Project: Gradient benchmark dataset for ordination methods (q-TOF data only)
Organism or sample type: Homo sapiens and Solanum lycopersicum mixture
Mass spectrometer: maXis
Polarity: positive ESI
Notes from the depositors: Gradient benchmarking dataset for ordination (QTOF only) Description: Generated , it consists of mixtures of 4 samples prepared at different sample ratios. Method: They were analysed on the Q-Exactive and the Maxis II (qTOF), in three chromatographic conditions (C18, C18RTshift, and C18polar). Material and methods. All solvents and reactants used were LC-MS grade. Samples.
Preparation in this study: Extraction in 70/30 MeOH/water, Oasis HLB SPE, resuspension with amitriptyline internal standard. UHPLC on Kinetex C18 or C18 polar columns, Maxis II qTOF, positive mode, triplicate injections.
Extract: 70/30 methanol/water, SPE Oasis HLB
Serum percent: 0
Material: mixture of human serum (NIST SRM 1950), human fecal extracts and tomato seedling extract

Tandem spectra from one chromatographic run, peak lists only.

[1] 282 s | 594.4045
{(594.3964,0.58)|(321.0762,0.51)|(307.1578,0.27)|(306.1538,1.00)|(304.1408,0.69)|(295.0962,0.37)|(278.0613,0.14)|(277.0862,0.16)|(161.1308,0.17)|(147.1181,0.12)|(144.1034,0.33)|(121.0661,0.12)|(107.0861,0.21)|(93.0686,0.13)}

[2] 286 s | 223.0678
{(214.9935,0.06)|(211.0094,0.13)|(210.0144,0.16)|(209.0121,1.00)|(208.0035,0.07)|(207.0309,0.62)|(192.9948,0.05)|(191.9989,0.24)|(191.0020,0.62)|(169.0319,0.06)|(164.9869,0.07)|(163.0414,0.06)|(155.0635,0.05)|(153.0059,0.05)}

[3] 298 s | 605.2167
{(482.1328,0.05)|(481.1309,0.36)|(480.1259,1.00)|(480.0521,0.05)|(462.1226,0.04)|(435.2733,0.05)|(339.2220,0.06)|(315.0505,0.16)|(274.2326,0.04)|(273.2221,0.12)|(256.2177,0.04)|(255.2089,0.36)|(161.1343,0.09)|(147.1184,0.05)}

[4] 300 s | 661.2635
{(622.2363,0.07)|(621.2347,0.28)|(620.2393,0.40)|(619.2401,1.00)|(618.2068,0.04)|(588.2090,0.05)|(587.2026,0.04)|(561.2198,0.06)|(560.2213,0.17)|(559.2275,0.21)|(554.2983,0.04)|(232.0085,0.05)|(199.0925,0.04)|(137.0648,0.04)}

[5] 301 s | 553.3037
{(553.2985,1.00)|(551.2739,0.09)|(359.1295,0.04)|(259.0766,0.13)|(201.0376,0.05)|(195.0969,0.07)|(156.0455,0.04)|(136.1216,0.04)|(128.1056,0.04)|(123.1108,0.04)|(105.0165,0.04)|(85.0893,0.05)}

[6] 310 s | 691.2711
{(676.2369,0.78)|(673.2469,0.42)|(632.2579,0.69)|(631.2332,0.67)|(617.2256,0.75)|(602.0172,1.00)|(601.2245,0.49)|(600.2253,0.49)|(599.2136,0.48)|(576.2739,0.48)|(573.2400,0.43)|(540.0114,0.49)|(513.1767,0.64)|(197.0785,0.54)}

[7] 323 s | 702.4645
{(409.1643,0.04)|(318.2925,0.04)|(317.2890,0.21)|(316.2836,1.00)|(316.2253,0.03)|(299.2750,0.03)|(298.2718,0.20)|(280.2627,0.13)}

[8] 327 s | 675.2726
{(675.2662,1.00)|(673.3452,0.02)|(662.2476,0.03)|(661.2448,0.10)|(660.2418,0.17)|(657.2537,0.02)|(646.2592,0.02)|(645.2329,0.04)|(644.2460,0.07)|(643.2355,0.04)|(617.2287,0.02)|(573.2029,0.02)|(556.1902,0.02)|(555.1902,0.05)}

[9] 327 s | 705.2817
{(705.2776,1.00)|(647.2731,0.07)|(646.2621,0.11)|(644.0086,0.07)|(632.2789,0.05)|(631.2465,0.06)|(617.2573,0.06)|(615.2591,0.09)|(502.1846,0.05)|(429.2939,0.05)|(326.1651,0.05)|(307.1934,0.06)|(184.0697,0.07)|(155.1115,0.05)}

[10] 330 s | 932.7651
{(898.5616,0.07)|(849.3923,0.06)|(677.2682,0.05)|(500.2850,0.07)|(499.2435,0.07)|(387.1767,0.05)|(242.1909,0.11)|(209.0945,0.08)|(188.1102,0.12)|(187.1079,1.00)|(183.1030,0.05)|(129.0939,0.08)|(110.0624,0.06)|(101.1030,0.06)}

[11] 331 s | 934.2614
{(858.3732,0.05)|(499.3114,0.14)|(410.2408,0.08)|(326.1607,0.06)|(316.1468,0.05)|(298.1352,0.07)|(242.1817,0.06)|(231.0954,0.06)|(214.1223,0.06)|(210.0933,0.06)|(209.0931,0.05)|(188.1119,0.12)|(187.1083,1.00)|(102.0581,0.07)}

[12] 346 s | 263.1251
{(233.0289,0.11)|(203.0228,0.14)|(191.0240,0.10)|(177.0081,0.09)|(167.0224,0.35)|(162.9940,0.09)|(149.0122,0.73)|(143.0025,0.08)|(131.0019,1.00)|(116.9846,0.07)|(112.9899,0.10)|(100.9923,0.09)|(98.9751,0.20)|(97.0270,0.15)}

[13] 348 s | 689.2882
{(689.2816,1.00)|(674.2704,0.03)|(673.2698,0.04)|(672.2712,0.08)|(671.2713,0.13)|(660.2648,0.07)|(659.2653,0.15)|(658.2639,0.23)|(657.2577,0.14)|(644.2406,0.02)|(630.2355,0.04)|(557.2007,0.04)|(556.1960,0.03)|(497.1881,0.02)}

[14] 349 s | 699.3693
{(622.0292,0.43)|(539.3091,0.19)|(538.2998,0.24)|(537.3093,1.00)|(423.1263,0.19)|(385.1907,0.20)|(348.1316,0.20)|(306.1183,0.53)|(305.1207,0.81)|(304.1325,0.31)|(291.1357,0.21)|(221.1356,0.23)|(200.1367,0.23)|(119.0847,0.23)}

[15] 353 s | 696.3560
{(538.3075,0.07)|(537.3032,0.45)|(359.1683,0.11)|(358.6655,0.43)|(358.1646,1.00)|(353.2680,0.07)|(335.2571,0.05)|(321.0478,0.11)|(293.0551,0.09)|(277.1378,0.32)|(262.2224,0.06)|(261.2203,0.24)|(228.0593,0.14)|(156.0368,0.08)}

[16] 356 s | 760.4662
{(760.4591,1.00)|(758.5657,0.05)|(699.3544,0.09)|(399.2401,0.09)|(398.2381,0.22)|(339.0659,0.05)|(321.0466,0.14)|(293.1972,0.08)|(293.0500,0.06)|(292.1913,0.10)|(261.0304,0.08)|(184.0726,0.43)|(99.0469,0.05)|(97.0350,0.05)}

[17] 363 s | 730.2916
{(408.1837,0.04)|(407.1894,0.08)|(406.1778,0.12)|(377.1742,0.03)|(376.1670,0.04)|(335.2605,0.07)|(335.1612,0.03)|(334.1559,0.28)|(333.1500,1.00)|(333.1046,0.07)|(332.1465,0.13)|(331.1578,0.08)|(217.9863,0.06)}

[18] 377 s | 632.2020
{(473.1883,0.16)|(372.9919,0.19)|(371.9808,0.16)|(335.2562,0.27)|(334.1559,0.23)|(333.1508,1.00)|(332.1443,0.11)|(331.1392,0.08)|(321.1147,0.08)|(312.9689,0.12)|(298.9865,0.13)|(280.9376,0.10)|(198.9739,0.12)|(187.9773,0.08)}

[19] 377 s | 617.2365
{(617.2322,1.00)|(557.2133,0.06)|(540.0017,0.09)|(375.0274,0.08)|(338.2783,0.08)|(337.2728,0.30)|(335.1901,0.14)|(317.1791,0.29)|(300.9892,0.41)|(283.0179,0.58)|(282.9816,0.30)|(264.9713,0.21)|(246.9611,0.08)|(201.0040,0.06)}

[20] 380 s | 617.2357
{(617.2307,1.00)|(599.2227,0.08)|(540.0057,0.10)|(375.0267,0.05)|(337.2749,0.06)|(336.1923,0.06)|(335.1902,0.11)|(317.1789,0.30)|(300.9897,0.38)|(283.9797,0.04)|(283.0204,0.18)|(282.9785,0.27)|(264.9685,0.19)|(201.0073,0.08)}

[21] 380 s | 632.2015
{(407.1909,0.09)|(374.9848,0.09)|(372.9885,0.28)|(371.9774,0.32)|(363.2502,0.10)|(335.2578,0.25)|(334.1530,0.23)|(333.1501,1.00)|(332.1436,0.11)|(331.1243,0.11)|(298.9525,0.21)|(270.9560,0.16)|(199.9750,0.08)|(187.9790,0.11)}

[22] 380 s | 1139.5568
{(617.2358,0.05)|(563.2723,0.08)|(562.2720,0.27)|(561.2728,1.00)|(335.2592,0.10)|(261.2211,0.13)|(243.2093,0.06)|(209.0091,0.07)|(191.0021,0.11)|(163.1470,0.03)|(161.1330,0.03)|(149.1295,0.03)|(109.1029,0.04)}

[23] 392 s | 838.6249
{(838.6155,1.00)|(820.6048,0.08)|(473.1876,0.03)|(391.2829,0.02)|(337.2682,0.03)|(273.1750,0.02)|(261.2179,0.04)|(257.2256,0.03)|(255.2106,0.17)|(216.1812,0.03)|(177.1655,0.02)|(161.1317,0.05)|(159.1195,0.04)|(114.0909,0.03)}

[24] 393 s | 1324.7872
{(1324.7760,1.00)|(839.6105,0.09)|(838.6207,0.09)|(423.2628,0.08)|(417.3577,0.24)|(416.3573,0.36)|(405.2662,0.10)|(398.3396,0.16)|(369.2438,0.04)|(325.1127,0.04)|(261.2194,0.05)|(255.2113,0.11)|(163.0555,0.05)|(141.0558,0.05)}

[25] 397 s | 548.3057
{(548.2979,1.00)|(546.3369,0.05)|(531.2888,0.10)|(530.2794,0.21)|(512.2820,0.12)|(479.2640,0.04)|(214.9870,0.05)|(189.1221,0.04)|(95.0832,0.05)}

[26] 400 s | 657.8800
{(657.8715,0.15)|(622.0252,0.07)|(414.3344,0.08)|(347.1667,0.08)|(331.2819,0.08)|(314.2766,0.27)|(313.2734,1.00)|(257.2444,0.07)|(240.2419,0.27)|(239.2373,0.73)|(221.2268,0.07)|(109.1029,0.10)|(97.0272,0.07)|(95.0872,0.11)}

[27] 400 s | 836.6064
{(836.5999,1.00)|(833.4696,0.03)|(818.5898,0.11)|(622.0358,0.03)|(378.3175,0.04)|(339.2517,0.03)|(261.2222,0.04)|(254.1986,0.05)|(253.1958,0.14)|(184.0702,0.03)|(159.1191,0.05)|(157.1018,0.09)|(135.1162,0.04)|(126.1294,0.03)}

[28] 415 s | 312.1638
{(227.0727,0.29)|(200.0773,0.09)|(199.0728,0.22)|(197.0628,0.23)|(170.0711,0.11)|(169.0650,1.00)|(159.0424,0.05)|(142.0719,0.07)|(141.0695,0.93)|(141.0465,0.05)|(135.0440,0.07)|(131.0486,0.09)|(103.0556,0.06)|(98.9765,0.05)}

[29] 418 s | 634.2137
{(409.1967,0.17)|(392.9961,0.11)|(374.9824,0.24)|(372.9904,0.23)|(371.9741,0.22)|(337.2682,0.28)|(336.1676,0.19)|(335.1658,1.00)|(334.1584,0.15)|(333.1661,0.10)|(298.9498,0.10)|(270.9527,0.14)|(269.9542,0.10)|(205.9839,0.12)}

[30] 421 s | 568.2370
{(334.1898,0.07)|(334.1477,0.22)|(333.1520,1.00)|(333.1202,0.15)|(332.1443,0.13)|(331.1353,0.14)|(329.1329,0.08)|(317.1779,0.06)|(263.1398,0.06)|(212.0988,0.07)|(195.1764,0.07)|(184.0752,0.41)|(125.0015,0.10)|(86.1031,0.06)}

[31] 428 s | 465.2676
{(448.3095,0.07)|(312.2582,0.14)|(311.2578,0.42)|(237.2197,0.13)|(219.2113,0.10)|(205.1208,0.07)|(191.1087,0.09)|(165.0889,0.08)|(155.0108,1.00)|(151.0737,0.18)|(135.1210,0.08)|(107.0877,0.05)|(107.0504,0.06)|(98.9849,0.34)}

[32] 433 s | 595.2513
{(595.2432,1.00)|(375.0261,0.10)|(369.2330,0.12)|(339.2867,0.06)|(332.2202,0.06)|(331.2133,0.19)|(313.2033,0.14)|(300.9897,0.44)|(282.9792,0.41)|(264.9659,0.18)|(240.9706,0.07)|(201.0070,0.12)|(182.9960,0.08)|(142.9988,0.07)}

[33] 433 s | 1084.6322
{(529.3389,0.03)|(528.3292,0.09)|(511.3247,0.07)|(510.3189,0.20)|(494.3179,0.05)|(493.3120,0.30)|(492.3093,1.00)|(340.2727,0.03)|(339.2690,0.11)|(321.2569,0.03)}

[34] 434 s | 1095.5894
{(541.2886,0.08)|(540.2913,0.26)|(539.2869,1.00)|(313.2728,0.12)|(257.2448,0.03)|(240.2385,0.05)|(239.2359,0.28)|(209.0101,0.03)|(190.9996,0.06)}

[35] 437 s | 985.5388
{(541.2927,0.09)|(540.2872,0.30)|(539.2859,1.00)|(539.1859,0.04)|(314.2794,0.05)|(313.2729,0.19)|(261.2213,0.11)|(257.2488,0.07)|(240.2318,0.05)|(239.2364,0.35)|(209.0113,0.04)|(191.0023,0.13)|(169.0262,0.30)|(127.0395,0.09)}

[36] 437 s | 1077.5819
{(595.2511,0.05)|(541.2914,0.07)|(540.2963,0.23)|(539.2867,1.00)|(518.3230,0.07)|(496.3398,0.06)|(459.2476,0.05)|(314.2806,0.05)|(313.2726,0.22)|(257.2415,0.04)|(239.2375,0.25)|(209.0101,0.04)|(190.9998,0.09)|(155.0686,0.04)}

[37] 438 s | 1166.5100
{(614.2098,0.09)|(613.2268,0.18)|(612.2200,0.33)|(611.2165,0.87)|(610.2087,0.75)|(595.2536,0.09)|(593.2067,0.09)|(508.1742,0.11)|(410.2149,0.09)|(374.9868,0.16)|(372.9873,0.20)|(371.9792,1.00)|(341.2730,0.14)|(313.2751,0.34)}

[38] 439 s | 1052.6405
{(498.3455,0.03)|(497.3396,0.25)|(496.3384,1.00)|(478.3268,0.06)|(184.0732,0.25)|(104.1073,0.09)}

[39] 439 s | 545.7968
{(497.3400,0.16)|(496.3454,0.17)|(331.2134,0.19)|(313.2734,0.08)|(313.2040,0.13)|(300.9904,0.26)|(285.9604,0.07)|(282.9769,0.16)|(264.9729,0.17)|(246.9652,0.06)|(185.0778,0.12)|(184.0732,1.00)|(152.0546,0.06)|(104.1096,0.29)}

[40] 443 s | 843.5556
{(595.2594,0.05)|(518.3275,0.04)|(331.2760,0.06)|(314.2738,0.16)|(313.2730,1.00)|(257.2473,0.13)|(240.2352,0.04)|(239.2364,0.60)|(221.2262,0.04)|(151.1473,0.04)|(137.1296,0.08)|(109.0989,0.06)|(104.0909,0.05)|(87.0822,0.05)}

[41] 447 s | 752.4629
{(663.3814,0.17)|(427.3374,0.11)|(310.0882,0.14)|(309.0906,0.16)|(308.0916,1.00)|(235.0563,0.06)|(233.0595,0.33)|(215.0484,0.06)|(203.1102,0.05)|(179.0487,0.56)|(166.0965,0.06)|(165.0897,0.41)|(162.0220,0.17)|(123.0386,0.05)}

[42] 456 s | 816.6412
{(816.6334,1.00)|(798.6182,0.05)|(673.5099,0.03)|(421.2911,0.13)|(417.2559,0.06)|(401.2887,0.06)|(365.1404,0.03)|(256.2106,0.07)|(255.2094,0.18)|(239.2371,0.04)|(161.1264,0.05)|(159.1211,0.05)|(137.1314,0.04)|(119.0861,0.04)}

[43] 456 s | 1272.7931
{(1272.7836,1.00)|(816.6232,0.11)|(417.3539,0.09)|(416.3549,0.26)|(402.2835,0.08)|(401.2915,0.21)|(398.3428,0.16)|(392.0548,0.07)|(377.1978,0.10)|(239.2372,0.17)|(209.0786,0.07)|(205.1117,0.07)|(155.0712,0.09)|(145.0476,0.11)}

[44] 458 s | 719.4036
{(719.3973,1.00)|(557.3508,0.01)|(493.2667,0.01)|(492.2635,0.06)|(491.2620,0.23)|(470.2031,0.03)|(469.2791,0.01)|(469.2036,0.10)|(341.2072,0.01)|(307.2256,0.03)|(285.1671,0.01)|(251.1225,0.03)|(215.1772,0.01)|(109.0291,0.01)}

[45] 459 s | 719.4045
{(719.3955,1.00)|(492.2656,0.07)|(492.2259,0.01)|(491.2609,0.24)|(470.2143,0.03)|(469.2777,0.01)|(469.2051,0.09)|(307.2315,0.03)|(285.1006,0.02)|(243.0844,0.01)|(233.1892,0.01)|(175.1078,0.01)|(122.1040,0.01)|(121.1009,0.01)}

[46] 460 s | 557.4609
{(539.4399,0.59)|(521.4392,0.97)|(415.3486,0.66)|(401.3445,0.53)|(387.3232,0.58)|(245.2265,0.56)|(223.1694,0.63)|(217.1966,0.72)|(201.1706,0.61)|(187.1486,0.73)|(175.1461,0.54)|(161.1317,0.93)|(147.1194,1.00)|(145.1013,0.53)}

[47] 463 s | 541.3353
{(539.3181,0.08)|(504.3450,0.06)|(486.2697,0.07)|(485.2636,1.00)|(475.2155,0.04)|(441.2385,0.05)|(339.2885,0.25)|(240.0955,0.05)|(216.9766,0.05)|(184.0739,0.11)|(161.1081,0.06)|(146.9824,0.19)|(105.1102,0.04)|(104.1071,0.49)}

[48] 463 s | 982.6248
{(524.3568,0.04)|(523.3578,0.26)|(522.3535,1.00)|(504.3485,0.05)|(184.0731,0.41)|(104.1072,0.15)}

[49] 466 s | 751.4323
{(751.4224,1.00)|(749.4271,0.04)|(522.3602,0.03)|(501.2338,0.11)|(493.2708,0.03)|(492.2703,0.03)|(491.2596,0.23)|(371.2265,0.03)|(308.0836,0.04)|(307.2241,0.07)|(283.1505,0.06)|(281.1412,0.03)|(189.0878,0.03)|(184.0688,0.03)}

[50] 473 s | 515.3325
{(498.3313,0.42)|(497.3177,1.00)|(367.1753,0.22)|(349.1685,0.19)|(287.1251,0.22)|(269.1062,0.18)|(247.0865,0.25)|(214.9275,0.26)|(213.0714,0.19)|(203.0527,0.49)|(197.0796,0.26)|(191.0286,0.18)|(177.1567,0.19)|(93.0721,0.24)}

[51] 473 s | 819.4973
{(817.4619,0.69)|(717.7477,0.18)|(658.4567,0.20)|(569.2963,0.25)|(515.3144,0.30)|(491.2637,0.55)|(491.2090,0.30)|(483.2191,0.20)|(421.2766,0.23)|(420.2814,0.48)|(419.2763,1.00)|(307.2302,0.21)|(169.0522,0.17)|(121.1034,0.18)}

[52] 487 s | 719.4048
{(719.3955,1.00)|(717.3817,0.02)|(557.3428,0.03)|(520.2957,0.04)|(519.2947,0.12)|(491.2561,0.03)|(469.2224,0.03)|(442.1782,0.07)|(441.1746,0.22)|(421.2290,0.03)|(419.2706,0.02)|(335.2587,0.03)|(257.1353,0.02)|(165.0915,0.04)}

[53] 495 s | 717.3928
{(715.3394,0.15)|(492.2619,0.25)|(491.2599,1.00)|(469.2757,0.08)|(467.1891,0.22)|(447.1938,0.09)|(311.2596,0.09)|(301.1579,0.08)|(281.1801,0.11)|(250.1176,0.10)|(249.1076,0.48)|(184.0704,0.10)|(133.1010,0.08)|(107.0845,0.13)}

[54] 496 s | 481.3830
{(350.2992,0.08)|(311.2517,0.05)|(231.1387,0.05)|(205.1227,0.08)|(203.1165,0.24)|(191.1044,0.07)|(177.0908,0.06)|(165.0919,0.26)|(156.0780,0.07)|(149.0933,0.05)|(145.0814,0.17)|(144.0803,1.00)|(137.1331,0.05)|(132.0838,0.06)}

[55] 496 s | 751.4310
{(751.4207,1.00)|(749.4058,0.08)|(748.3995,0.05)|(520.2966,0.04)|(519.2859,0.09)|(473.1948,0.23)|(361.2406,0.07)|(357.1769,0.06)|(312.2579,0.04)|(311.2585,0.18)|(239.1270,0.05)}

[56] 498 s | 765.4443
{(765.4383,1.00)|(763.4333,0.05)|(663.3696,0.08)|(622.0320,0.06)|(515.2416,0.06)|(492.2711,0.06)|(491.2649,0.30)|(467.2335,0.04)|(417.2611,0.06)|(297.1640,0.14)|(259.0476,0.04)|(189.1633,0.05)|(184.0754,0.04)|(169.0211,0.06)}

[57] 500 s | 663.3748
{(663.3705,1.00)|(622.0245,0.06)|(621.9764,0.05)|(501.3177,0.04)|(492.2686,0.07)|(491.2614,0.31)|(413.1706,0.11)|(349.2323,0.07)|(307.2297,0.05)|(245.1479,0.05)|(205.1232,0.04)|(195.0977,0.08)|(177.0918,0.04)|(121.1084,0.05)}

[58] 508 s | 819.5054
{(817.4670,0.91)|(816.4698,0.60)|(657.4523,0.32)|(567.2770,0.29)|(542.2715,0.30)|(541.2626,1.00)|(236.0338,0.34)|(210.9949,0.30)|(197.0743,0.32)|(184.0620,0.29)|(133.0348,0.37)}

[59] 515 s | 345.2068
{(247.0426,0.04)|(222.1859,0.12)|(177.0877,0.07)|(163.0769,0.04)|(145.0668,0.03)|(136.0472,0.06)|(135.0439,1.00)|(112.0765,0.12)|(86.0963,0.08)|(77.0367,0.04)}

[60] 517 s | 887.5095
{(887.4989,1.00)|(885.4595,0.04)|(725.4524,0.03)|(659.3486,0.07)|(632.2741,0.04)|(631.2620,0.10)|(507.2537,0.04)|(502.2287,0.03)|(488.2667,0.03)|(338.2799,0.04)|(337.2735,0.05)|(313.2701,0.03)|(285.0984,0.03)|(221.1245,0.03)}
